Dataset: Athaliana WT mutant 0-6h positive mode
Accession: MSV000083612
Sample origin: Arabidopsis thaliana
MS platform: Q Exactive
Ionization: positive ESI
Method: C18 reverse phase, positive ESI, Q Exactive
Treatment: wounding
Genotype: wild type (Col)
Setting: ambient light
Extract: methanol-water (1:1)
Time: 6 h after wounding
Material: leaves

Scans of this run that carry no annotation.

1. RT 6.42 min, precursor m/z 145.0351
mz,intensity
60.9871,172
62.9297,81
75.0267,26
78.9976,187
80.9933,13
93.0371,34
97.0080,204
99.0037,35
104.0091,29
121.9663,82
122.0194,999
145.0353,33

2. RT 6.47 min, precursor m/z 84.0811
mz,intensity
54.0155,47
56.0501,999
73.1022,43
84.0813,155

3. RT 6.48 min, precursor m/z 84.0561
mz,intensity
56.0502,367
81.1010,24
84.0561,999

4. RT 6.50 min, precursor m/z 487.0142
mz,intensity
56.9655,160
97.9376,67
98.9758,355
103.0546,32
116.9861,166
130.0653,999
134.9965,49
158.9964,37
172.9429,18
177.0069,24
213.0336,35
231.0440,43
255.0440,18
289.0490,40
305.0268,29
316.9850,26
332.9619,57
342.9727,140

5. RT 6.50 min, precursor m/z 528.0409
mz,intensity
56.9655,139
97.9376,90
98.9757,418
116.9861,184
130.0652,999
134.9966,55
158.9965,43
177.0069,28
213.0334,36
219.0175,24
231.0438,48
237.0282,25
289.0491,43
305.0264,47
316.9848,37
324.9626,27
332.9617,89
342.9727,237

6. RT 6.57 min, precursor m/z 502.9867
mz,intensity
72.9377,73
88.9147,42
103.0547,30
130.0653,999
132.9583,133
137.0597,156
144.9582,62
148.9354,95
150.9688,30
155.0605,81
156.0681,89
158.9740,44
190.9460,56
201.9948,82
233.9667,36
234.9898,87
250.9667,39
268.9774,40

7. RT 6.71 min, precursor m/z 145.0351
mz,intensity
60.9871,189
62.9297,86
75.0266,28
78.9976,204
80.9933,20
93.0371,25
97.0080,191
99.0037,26
104.0090,32
121.9663,98
122.0194,999
145.0353,26

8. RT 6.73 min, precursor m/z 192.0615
mz,intensity
56.9655,20
64.9279,32
68.9527,19
68.9827,190
82.0143,130
86.9932,316
100.0247,420
105.0036,332
105.0700,27
110.0089,69
118.0351,100
123.0140,58
123.9646,66
128.0194,999
146.0298,150
151.0352,61
169.0344,34
192.0655,18

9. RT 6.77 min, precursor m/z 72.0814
mz,intensity
53.0392,13
55.0185,6
55.0549,411
56.0501,12
57.0580,160
72.0814,999

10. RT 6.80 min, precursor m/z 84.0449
mz,intensity
53.9716,11
56.0501,196
60.9743,11
84.0449,999

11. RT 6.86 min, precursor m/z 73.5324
mz,intensity
51.7168,48
55.0549,999
56.0502,149
56.0583,139
57.0342,79
58.0420,76
63.7061,57
63.8597,56
64.5780,47
65.5133,49
68.7938,49
71.9313,46

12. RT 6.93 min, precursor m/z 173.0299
mz,intensity
60.9871,80
78.9976,105
80.9932,77
90.9037,39
97.0080,120
99.0036,477
104.0089,40
122.0194,999
132.0036,185
145.0351,33
149.9403,17
150.0141,853
173.0301,47

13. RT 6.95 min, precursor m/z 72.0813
mz,intensity
53.0392,11
55.0549,398
56.0501,14
57.0580,153
72.0814,999

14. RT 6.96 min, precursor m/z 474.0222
mz,intensity
56.9654,217
98.9758,999
116.9861,458
134.9965,118
140.0018,33
158.9965,124
174.9736,34
177.0070,90
200.0416,30
219.0177,26
242.0522,74
253.0049,27
258.0469,56
276.0575,258
299.0742,28
314.9509,44
332.9618,231
350.9727,30

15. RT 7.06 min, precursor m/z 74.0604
mz,intensity
56.0501,217
57.0341,80
57.0706,36
66.9702,9
74.0606,999

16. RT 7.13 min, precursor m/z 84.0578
mz,intensity
50.9476,20
56.0502,472
63.8974,16
67.0297,16
71.0823,16
76.0836,16
79.0668,20
81.1107,18
84.0562,999

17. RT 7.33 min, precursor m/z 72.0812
mz,intensity
53.0392,10
55.0185,6
55.0549,445
56.0501,12
57.0579,163
72.0814,999

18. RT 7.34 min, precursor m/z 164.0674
mz,intensity
58.9984,13
82.0143,130
91.0546,29
93.0703,13
95.0495,14
100.0247,999
105.0374,10
118.0351,316
119.0856,16
123.0404,88
136.0457,14
136.0757,113
140.0298,18
141.0508,45
164.0704,54

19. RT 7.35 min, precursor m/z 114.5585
mz,intensity
54.9454,25
62.0245,250
67.0297,74
68.9416,25
71.0297,999
72.0815,24
100.0247,71

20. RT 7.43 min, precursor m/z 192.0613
mz,intensity
55.0549,17
64.9278,20
68.9526,37
68.9827,157
82.0142,95
86.9931,268
98.9758,27
100.0247,413
105.0035,288
110.0088,90
118.0350,115
123.0139,40
123.9645,53
128.0193,999
146.0297,180
146.0599,21
151.0350,93
169.0346,21

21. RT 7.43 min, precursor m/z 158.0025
mz,intensity
56.9654,74
60.9871,54
63.0028,30
67.0549,26
70.0657,56
74.0242,25
74.9381,22
78.9976,353
95.0860,17
97.0080,999
106.9922,234
112.0759,33
113.0600,19
120.0237,44
125.0026,718
130.0081,27
143.0730,22
148.0186,49

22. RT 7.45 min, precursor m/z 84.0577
mz,intensity
56.0501,439
59.9102,20
84.0561,999

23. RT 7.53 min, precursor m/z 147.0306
mz,intensity
55.0549,19
56.0583,38
60.9871,118
61.0113,22
64.9279,136
65.0061,14
78.9976,120
80.9932,15
91.0546,19
97.0080,216
99.0036,24
105.0703,14
119.0857,22
122.0193,45
123.9645,159
124.0151,999
142.0254,111
147.0307,92

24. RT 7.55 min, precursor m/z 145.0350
mz,intensity
60.9871,173
62.9297,102
75.0266,25
78.9975,186
80.9932,23
93.0370,29
97.0080,215
99.0036,21
103.9559,14
104.0090,24
121.9663,129
122.0194,999
145.0351,37

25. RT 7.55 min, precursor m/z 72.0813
mz,intensity
53.0392,12
55.0549,412
56.0501,10
57.0580,157
72.0814,999

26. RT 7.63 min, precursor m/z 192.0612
mz,intensity
64.9279,27
68.9527,38
68.9828,240
82.0143,134
86.9932,299
100.0247,429
105.0036,319
105.0703,18
110.0089,102
118.0350,107
119.0074,58
123.0139,25
123.0404,19
123.9644,43
128.0194,999
146.0297,171
151.0353,94
169.0345,41

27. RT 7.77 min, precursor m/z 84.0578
mz,intensity
53.9459,22
56.0501,392
58.0442,25
64.9158,27
84.0561,999

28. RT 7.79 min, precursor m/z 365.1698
mz,intensity
94.0656,71
96.0813,43
122.0603,47
137.0470,84
151.0626,136
152.0706,999
166.0862,525
194.0811,826
212.0916,410
213.1021,42
217.7538,46
217.7617,86
227.1174,83
240.0887,52
241.0968,78
255.1123,229
283.1071,66
301.1188,50

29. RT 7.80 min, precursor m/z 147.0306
mz,intensity
55.0549,13
56.0582,25
60.9871,93
61.0112,18
64.9278,123
78.9975,106
88.0301,16
91.0547,22
97.0079,195
99.0036,34
105.9541,16
119.0687,15
120.0236,14
122.0192,63
123.9644,144
124.0150,999
142.0255,118
147.0308,70

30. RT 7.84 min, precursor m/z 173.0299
mz,intensity
60.9871,118
67.0548,10
78.9976,95
80.9932,125
90.9037,48
97.0080,84
99.0036,475
104.0090,68
108.9879,11
122.0194,999
126.9983,18
131.9298,12
132.0036,204
145.0351,33
149.9402,28
150.0141,874
173.0300,39

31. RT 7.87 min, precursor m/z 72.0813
mz,intensity
53.0392,9
55.0549,432
56.0501,12
57.0580,166
72.0814,999

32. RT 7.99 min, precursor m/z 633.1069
mz,intensity
164.0620,68
165.0697,132
192.0568,142
193.0647,71
220.0517,105
221.0596,109
248.0465,186
249.0544,91
251.0337,71
276.0414,92
277.0492,105
280.0363,80
294.0519,92
305.0441,69
309.0751,66
326.0418,74
337.0701,999
365.0649,90

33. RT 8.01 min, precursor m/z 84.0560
mz,intensity
50.0796,25
56.0501,418
76.0720,29
84.0562,999

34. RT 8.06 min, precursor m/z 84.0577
mz,intensity
53.0152,20
56.0501,518
67.0297,30
69.8791,21
84.0561,999

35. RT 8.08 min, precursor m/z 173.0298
mz,intensity
60.9871,91
78.9975,79
80.9932,87
90.9037,21
97.0080,114
99.0036,470
104.0089,56
122.0194,999
126.9982,15
132.0036,187
145.0351,41
149.9403,10
150.0141,851
173.0301,55

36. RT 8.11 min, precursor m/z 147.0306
mz,intensity
56.0582,35
60.9871,102
61.0113,18
64.9279,100
65.0392,43
76.0313,23
78.9976,96
89.0390,18
91.0546,125
97.0080,177
99.0038,25
106.0046,17
119.0493,79
122.0195,55
123.9645,120
124.0151,999
142.0254,81
147.0308,91

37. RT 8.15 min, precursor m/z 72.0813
mz,intensity
53.0392,10
55.0549,390
56.0501,11
57.0580,155
72.0814,999

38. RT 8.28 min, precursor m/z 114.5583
mz,intensity
62.0245,190
67.0298,35
68.0902,16
69.0706,44
71.0297,999
72.0447,21
72.0815,21
72.9379,22
80.0350,32
96.0813,18
100.0248,51

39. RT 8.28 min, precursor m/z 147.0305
mz,intensity
55.0548,15
56.0582,24
60.9871,94
61.0113,14
64.9279,108
78.9976,119
91.0547,32
97.0080,200
99.0036,29
99.0638,12
105.9541,13
106.0045,15
122.0194,36
123.9645,122
124.0151,999
130.0653,13
142.0255,101
147.0308,96

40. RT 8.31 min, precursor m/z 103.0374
mz,intensity
56.9654,42
58.0145,17
58.9488,11
58.9614,71
60.0451,555
60.8904,12
61.0402,169
66.9726,11
71.0297,226
76.0249,13
80.0349,592
82.0143,265
83.0151,15
86.0322,32
100.0247,999
101.0255,49

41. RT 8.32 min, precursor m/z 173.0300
mz,intensity
60.9871,72
78.9975,88
80.9932,83
90.9036,39
97.0080,119
99.0036,460
104.0089,48
108.9879,10
122.0194,999
126.9982,10
131.9297,12
132.0036,185
145.0351,40
149.9404,23
150.0141,847
173.0300,57

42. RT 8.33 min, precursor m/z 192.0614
mz,intensity
56.9654,24
64.9278,24
68.9527,46
68.9827,185
82.0143,157
86.9932,319
100.0247,457
105.0036,352
110.0089,107
117.0574,22
118.0351,115
123.0141,50
123.0405,42
123.9645,42
128.0194,999
146.0297,155
151.0351,119
169.0345,30

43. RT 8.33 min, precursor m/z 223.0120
mz,intensity
55.0549,21
56.9655,14
71.9908,47
78.0469,14
107.0494,18
114.0374,69
149.0234,15
156.9744,16
158.9700,102
162.0312,26
174.9848,93
176.9805,999
178.0353,16
181.9858,41
190.0259,17
194.9911,161
199.9965,440
207.0288,17

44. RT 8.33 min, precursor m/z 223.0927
mz,intensity
55.0549,21
56.9654,16
71.9908,48
78.0469,11
107.0493,14
114.0374,89
140.9595,14
149.0234,16
156.9744,14
158.9698,80
162.0311,25
174.9848,91
176.9805,999
178.0356,22
181.9858,28
194.9911,156
199.9965,346
207.0288,11

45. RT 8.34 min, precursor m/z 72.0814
mz,intensity
53.0392,15
55.0549,395
56.0501,11
57.0579,150
72.0814,999

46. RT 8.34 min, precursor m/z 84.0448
mz,intensity
56.0501,175
57.9585,10
74.9220,11
84.0449,999

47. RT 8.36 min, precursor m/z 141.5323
mz,intensity
53.0393,43
55.0549,999
58.9985,44
72.9377,46
77.0090,64
78.9676,347
82.0143,68
100.0248,259
102.9702,80
112.0415,75
115.0117,43
117.9809,65
118.0351,85
120.9805,316
121.0466,35
130.0248,73
135.9913,154
138.9910,88

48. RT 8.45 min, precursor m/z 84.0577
mz,intensity
56.0502,588
67.0297,25
84.0561,999

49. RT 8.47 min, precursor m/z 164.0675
mz,intensity
58.9985,13
79.0547,18
82.0143,129
91.0546,57
93.0702,22
95.0495,46
100.0247,999
105.0372,16
108.0811,13
118.0350,352
121.0153,12
123.0404,111
126.0550,12
136.0455,12
136.0756,344
140.0704,14
141.0508,40
164.0704,99

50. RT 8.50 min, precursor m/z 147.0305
mz,intensity
55.0549,17
56.0583,23
60.9871,91
61.0112,12
64.9279,122
65.0062,15
78.9976,120
83.0690,11
91.0547,14
97.0079,200
99.0037,25
119.0857,15
120.0237,13
122.0194,44
123.9644,143
124.0150,999
142.0254,134
147.0308,101

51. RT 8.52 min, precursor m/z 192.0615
mz,intensity
56.9654,30
68.9527,37
68.9827,185
79.0547,29
82.0143,134
86.9931,285
100.0247,433
105.0036,334
105.0339,18
110.0089,104
118.0350,113
123.0139,39
123.9643,28
128.0194,999
134.1044,20
146.0297,150
151.0352,118
169.0347,31

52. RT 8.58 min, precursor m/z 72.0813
mz,intensity
53.0392,11
55.0549,428
56.0502,12
57.0580,150
72.0814,999

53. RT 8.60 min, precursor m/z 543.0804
mz,intensity
56.9655,315
98.9758,999
110.9757,28
116.9861,515
128.9859,35
134.9965,108
140.0017,49
158.9964,115
177.0070,61
192.9840,27
253.0051,29
270.0834,41
286.0782,253
304.0887,330
314.9506,45
327.1046,55
332.9618,241
355.9776,35

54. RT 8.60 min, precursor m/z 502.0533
mz,intensity
56.9654,290
84.9602,28
98.9757,999
116.9861,435
134.9964,105
140.0020,38
158.9964,132
174.9733,31
177.0070,68
228.0728,34
246.0832,29
253.0050,29
270.0834,26
286.0781,217
304.0887,252
314.9512,40
327.1050,40
332.9618,185

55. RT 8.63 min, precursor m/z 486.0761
mz,intensity
101.0087,440
116.9856,252
119.0191,659
131.0190,141
134.9961,240
143.0189,497
158.9961,553
161.0293,238
177.0066,150
182.1026,140
202.1287,110
219.0170,104
221.0503,176
246.1008,133
262.0778,131
270.1006,999
288.1113,268
316.9840,157

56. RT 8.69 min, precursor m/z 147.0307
mz,intensity
55.0549,15
56.0583,27
60.9871,82
61.0113,21
64.9279,115
78.9976,119
83.0690,14
97.0080,210
99.0036,30
99.0638,10
122.0194,51
123.9645,111
124.0151,999
142.0255,100
147.0308,106

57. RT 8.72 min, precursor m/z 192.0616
mz,intensity
64.9279,23
68.9432,17
68.9526,26
68.9827,242
82.0143,136
86.9932,316
100.0247,467
105.0036,345
105.0703,14
110.0089,99
118.0351,108
123.0140,37
123.0404,28
123.9644,35
128.0194,999
146.0299,154
151.0351,104
169.0345,13

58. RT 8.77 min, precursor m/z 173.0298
mz,intensity
56.9654,16
60.9871,114
62.9828,11
78.9976,92
80.9932,159
88.0142,13
90.9037,41
97.0080,68
99.0036,427
104.0089,77
122.0194,999
126.9984,14
131.9298,14
132.0036,215
145.0352,36
149.9403,15
150.0142,843
173.0300,48

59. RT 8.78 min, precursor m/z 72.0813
mz,intensity
53.0392,11
55.0549,408
56.0501,10
57.0580,165
72.0814,999

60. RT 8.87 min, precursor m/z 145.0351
mz,intensity
60.9871,190
62.9297,112
75.0266,22
78.9976,168
80.9932,22
93.0371,22
97.0080,190
99.0036,24
103.9559,18
104.0089,31
121.9663,135
122.0194,999
145.0352,45

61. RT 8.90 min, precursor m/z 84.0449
mz,intensity
56.0501,202
57.0343,11
80.9492,10
84.0449,999

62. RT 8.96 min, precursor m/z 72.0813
mz,intensity
53.0393,9
55.0185,6
55.0549,427
56.0501,10
57.0580,161
72.0814,999

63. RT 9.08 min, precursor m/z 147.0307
mz,intensity
55.0549,16
56.0583,22
60.9871,86
61.0113,13
64.9279,112
78.9976,107
82.9888,11
91.0546,13
97.0080,183
99.0037,30
106.0047,15
122.0194,48
123.9645,124
124.0151,999
142.0255,100
147.0309,120

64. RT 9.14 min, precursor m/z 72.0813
mz,intensity
53.0392,15
55.0549,419
56.0501,13
57.0580,159
72.0814,999

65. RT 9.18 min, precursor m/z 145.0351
mz,intensity
60.9871,243
62.9297,141
62.9827,11
75.0267,35
78.9976,182
80.9931,14
93.0370,12
97.0080,152
99.0037,22
103.9560,14
104.0090,47
120.0236,11
121.9663,181
122.0194,999
140.0298,13
145.0351,47

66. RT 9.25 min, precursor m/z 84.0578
mz,intensity
55.8998,27
56.0501,573
71.9575,27
73.0827,32
84.0562,999

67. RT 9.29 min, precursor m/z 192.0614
mz,intensity
68.9528,42
68.9828,143
69.0705,447
71.9908,106
82.0143,112
86.9932,307
100.0247,385
105.0036,304
110.0088,66
118.0352,112
123.0141,47
123.0406,43
123.9647,21
128.0194,999
128.0530,357
133.0683,77
146.0298,166
151.0352,146

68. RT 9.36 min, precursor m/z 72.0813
mz,intensity
53.0393,11
55.0186,7
55.0549,432
56.0501,11
57.0580,140
72.0814,999

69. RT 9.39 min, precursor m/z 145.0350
mz,intensity
60.9871,232
62.9297,125
75.0267,25
78.9976,193
80.9933,26
93.0371,24
97.0080,136
99.0036,24
103.9559,17
104.0089,37
121.9663,142
122.0194,999
145.0352,42

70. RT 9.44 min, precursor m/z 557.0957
mz,intensity
56.9655,393
84.9602,36
98.9757,999
116.9861,409
134.9965,86
140.0020,37
158.9965,85
177.0071,54
242.0885,50
284.0992,30
300.0938,351
314.9510,35
318.1045,182
332.9618,211
341.1206,47
355.9782,27
385.1463,53
413.1776,41

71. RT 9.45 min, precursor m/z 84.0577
mz,intensity
51.0600,20
56.0502,529
67.0297,32
84.0562,999

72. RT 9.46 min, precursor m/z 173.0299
mz,intensity
60.9871,112
78.9976,87
80.9932,143
88.0143,10
90.9036,27
97.0080,83
99.0037,466
104.0089,74
122.0194,999
126.9984,11
132.0037,208
145.0353,35
149.9402,20
150.0142,890
173.0301,62

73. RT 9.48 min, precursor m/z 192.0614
mz,intensity
56.9655,26
64.9278,18
68.9433,27
68.9527,53
68.9827,180
69.0705,28
82.0143,126
86.9932,287
100.0247,431
105.0036,287
105.0701,19
110.0089,113
118.0350,131
123.0140,45
123.9645,37
128.0194,999
146.0297,120
151.0352,127

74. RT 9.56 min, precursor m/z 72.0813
mz,intensity
53.0394,11
55.0185,5
55.0549,393
56.0501,9
57.0580,150
72.0814,999
